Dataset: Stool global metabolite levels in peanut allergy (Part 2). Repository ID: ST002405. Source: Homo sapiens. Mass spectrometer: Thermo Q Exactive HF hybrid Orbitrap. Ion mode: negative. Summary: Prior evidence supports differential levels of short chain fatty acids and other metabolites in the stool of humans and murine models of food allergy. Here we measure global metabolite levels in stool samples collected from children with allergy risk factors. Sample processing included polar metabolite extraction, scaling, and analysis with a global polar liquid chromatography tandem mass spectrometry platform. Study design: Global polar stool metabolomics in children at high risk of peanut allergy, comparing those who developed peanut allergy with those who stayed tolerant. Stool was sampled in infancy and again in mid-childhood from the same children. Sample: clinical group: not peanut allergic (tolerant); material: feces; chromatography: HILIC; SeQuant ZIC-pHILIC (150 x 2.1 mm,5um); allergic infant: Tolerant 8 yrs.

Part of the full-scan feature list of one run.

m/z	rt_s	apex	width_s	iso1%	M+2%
121.029	990	1.6e5	59	-	-
111.019	991	4.9e4	18	-	-
89.008	991	4.8e4	20	-	-
93.000	991	4.7e4	64	-	-
148.043	994	4.5e4	8	-	-
121.029	997	1.4e5	15	-	-
203.140	1004	7.8e4	23	-	-
89.009	1004	4.8e4	13	-	-
89.038	1008	5.0e4	18	-	-
148.043	1008	4.6e4	19	-	-
101.023	1009	5.6e4	30	-	-
122.967	1012	1.4e5	47	-	-
91.039	1012	6.4e4	17	-	-
89.009	1015	4.6e4	13	-	-
121.029	1016	1.6e5	30	4	-
166.054	1016	8.6e4	26	-	-
235.904	1016	5.9e4	71	-	-
93.000	1019	5.8e4	59	-	-
117.018	1019	5.4e4	30	-	-
111.019	1021	5.0e4	36	-	-
116.928	1022	6.2e4	30	-	-
101.023	1022	5.5e4	20	-	-
424.230	1022	5.0e4	22	-	-
288.887	1024	7.6e4	115	-	-
92.021	1024	5.7e4	28	-	-
114.055	1025	5.1e4	13	-	-
117.055	1025	4.4e4	23	-	-
255.901	1028	5.0e4	98	-	-
394.851	1028	4.7e4	117	-	-
91.039	1030	7.0e4	12	-	-
117.018	1030	5.1e4	33	-	-
89.039	1031	5.0e4	26	-	-
129.055	1031	4.8e4	22	-	-
166.054	1036	8.6e4	100	-	-
111.019	1036	4.4e4	13	-	-
114.055	1039	5.3e4	28	-	-
101.023	1043	5.6e4	24	-	-
92.021	1045	6.8e4	161	-	-
121.029	1047	1.5e5	15	5	-
91.039	1047	7.1e4	7	-	-
111.019	1048	5.4e4	34	-	-
111.019	1049	5.2e4	19	-	-
171.074	1051	5.4e4	20	-	-
129.055	1051	4.7e4	15	-	-
91.039	1052	7.4e4	9	-	-
215.065	1053	4.9e4	25	-	-
148.043	1053	4.5e4	17	-	-
205.050	1055	5.7e4	23	-	-
287.136	1055	4.8e4	47	-	-
271.022	1055	4.7e4	25	-	-
336.994	1055	4.5e4	24	-	-
246.121	1056	1.8e5	23	9	-
89.038	1056	5.1e4	14	-	-
183.125	1057	2.1e5	23	7	-
114.055	1058	5.2e4	36	-	-
189.124	1058	4.4e4	18	-	-
121.029	1065	1.6e5	15	-	-
91.039	1065	6.1e4	10	-	-
129.055	1065	4.9e4	9	-	-
89.039	1067	5.2e4	13	-	-
105.935	1067	4.6e4	28	-	-
117.018	1068	4.8e4	24	-	-
117.055	1077	4.4e4	64	-	-
101.023	1078	4.9e4	28	-	-
94.963	1082	4.5e4	15	-	-
117.018	1086	4.7e4	23	-	-
96.976	1086	4.4e4	10	-	-
89.038	1089	4.8e4	19	-	-
317.146	1091	1.2e5	31	11	-
129.055	1094	4.8e4	39	-	-
89.039	1097	5.2e4	17	-	-
94.963	1097	4.5e4	11	-	-
116.928	1098	7.6e4	68	-	-
101.023	1098	5.0e4	16	-	-
89.008	1102	5.1e4	24	-	-
262.907	1103	7.5e4	77	-	-
288.887	1107	8.9e4	67	-	-
101.023	1107	5.2e4	13	-	-
121.029	1108	1.5e5	37	6	-
91.039	1108	7.6e4	66	-	-
94.992	1108	6.1e4	52	-	-
235.904	1111	7.4e4	62	-	-
114.055	1111	5.3e4	31	-	-
89.008	1111	5.2e4	8	-	-
222.915	1115	2.2e5	81	-	-
228.931	1115	1.1e5	231	-	-
328.879	1115	7.1e4	69	-	-
255.901	1116	6.4e4	66	-	-
89.008	1117	5.2e4	13	-	-
111.019	1119	5.3e4	43	-	-
129.055	1119	4.7e4	48	-	-
145.098	1119	4.5e4	9	-	-
101.023	1120	4.4e4	11	-	-
122.967	1121	1.5e5	105	-	-
394.851	1121	5.7e4	66	-	-
116.928	1122	5.1e4	10	-	-
89.038	1124	5.2e4	15	-	-
89.008	1124	4.4e4	9	-	-
145.097	1125	9.2e4	6	-	-
117.018	1126	5.0e4	28	-	-
94.992	1128	6.2e4	25	-	-
294.904	1128	5.4e4	78	-	-
256.890	1128	4.4e4	77	-	-
188.939	1129	2.1e5	233	-	-
166.957	1129	1.8e5	241	2	-
162.959	1129	1.2e5	229	-	-
94.992	1131	6.1e4	5	-	-
87.008	1131	5.5e4	481	-	-
93.000	1131	5.3e4	19	-	-
89.038	1133	5.3e4	15	-	-
89.008	1138	5.6e4	6	-	-
94.992	1138	4.8e4	13	-	-
122.967	1139	1.2e5	16	-	-
101.023	1140	4.6e4	14	-	-
89.038	1141	5.6e4	9	-	-
89.008	1143	5.8e4	10	-	-
129.055	1143	5.8e4	24	-	-
94.963	1143	4.4e4	22	-	-
145.129	1144	6.0e4	8	-	-
291.055	1148	7.5e4	39	-	-
114.055	1148	5.6e4	36	-	-
145.128	1149	1.6e5	5	-	-
111.019	1149	5.4e4	28	-	-
117.018	1149	5.1e4	12	-	-
101.023	1150	5.5e4	12	-	-
94.992	1150	5.3e4	30	-	-
96.959	1150	5.3e4	43	-	-
255.233	1152	7.7e4	371	-	-
93.000	1152	6.5e4	94	-	-
91.039	1153	8.0e4	23	-	-
117.055	1153	4.8e4	14	-	-
313.186	1155	2.0e5	23	15	-
146.095	1155	1.0e5	23	-	-
347.161	1155	6.8e4	21	-	-
291.204	1155	6.6e4	15	-	-
148.043	1155	6.4e4	47	-	-
353.178	1155	4.9e4	20	-	-
169.098	1155	4.6e4	31	-	-
233.154	1155	4.6e4	77	-	-
161.045	1155	4.5e4	37	-	-
319.063	1157	8.5e4	29	-	-
413.133	1157	7.1e4	28	-	-
89.039	1157	6.2e4	11	-	-
145.128	1158	1.4e5	7	13	-
151.039	1158	5.3e4	47	-	-
145.066	1159	2.7e5	7	7	-
145.130	1159	1.8e5	7	-	-
114.055	1159	5.3e4	43	-	-
397.168	1159	4.3e4	21	-	-
219.066	1160	3.1e5	29	6	-
153.112	1160	1.5e5	19	-	-
251.062	1160	1.2e5	34	-	-
166.054	1160	9.0e4	101	-	-
241.086	1160	5.0e4	18	-	-
117.018	1160	4.8e4	10	-	-
98.024	1160	4.6e4	34	-	-
230.075	1161	1.4e5	30	12	-
129.055	1161	5.8e4	31	-	-
419.150	1161	5.7e4	25	-	-
145.065	1163	2.7e5	12	-	-
117.055	1163	5.3e4	23	-	-
111.019	1164	5.2e4	17	-	-
145.067	1165	1.7e5	7	-	-
129.055	1165	5.7e4	23	-	-
91.039	1167	6.9e4	6	-	-
89.008	1167	6.1e4	31	-	-
171.138	1168	8.2e4	218	-	-
93.018	1168	4.9e4	23	-	-
151.039	1168	4.5e4	26	-	-
285.038	1169	8.5e4	47	14	4
89.038	1169	5.9e4	14	-	-
117.018	1169	4.8e4	17	-	-
101.023	1172	5.9e4	20	-	-
121.029	1173	2.0e5	70	-	-
351.010	1174	5.6e4	34	7	-
92.021	1177	7.2e4	68	-	-
95.979	1178	7.8e4	279	-	-
101.023	1181	4.4e4	15	-	-
117.018	1182	4.4e4	13	-	-
172.957	1184	1.6e5	339	-	-
94.992	1186	6.8e4	15	-	-
105.935	1187	4.9e4	24	-	-
111.019	1187	4.8e4	31	-	-
94.963	1190	4.4e4	21	-	-
94.992	1191	7.8e4	9	-	-
121.029	1192	1.5e5	17	6	-
89.039	1193	5.1e4	18	-	-
101.023	1193	4.8e4	17	-	-
122.967	1196	1.4e5	47	-	-
96.959	1197	4.4e4	34	-	-
129.055	1205	5.2e4	22	-	-
101.023	1208	4.5e4	15	-	-
89.008	1209	5.6e4	17	-	-
96.976	1211	4.3e4	11	-	-
91.039	1216	7.7e4	60	-	-
89.008	1216	5.5e4	13	-	-
121.029	1219	2.0e5	23	-	-
129.091	1219	5.0e4	10	-	-
195.086	1220	4.9e4	24	-	-
129.055	1223	4.6e4	13	-	-
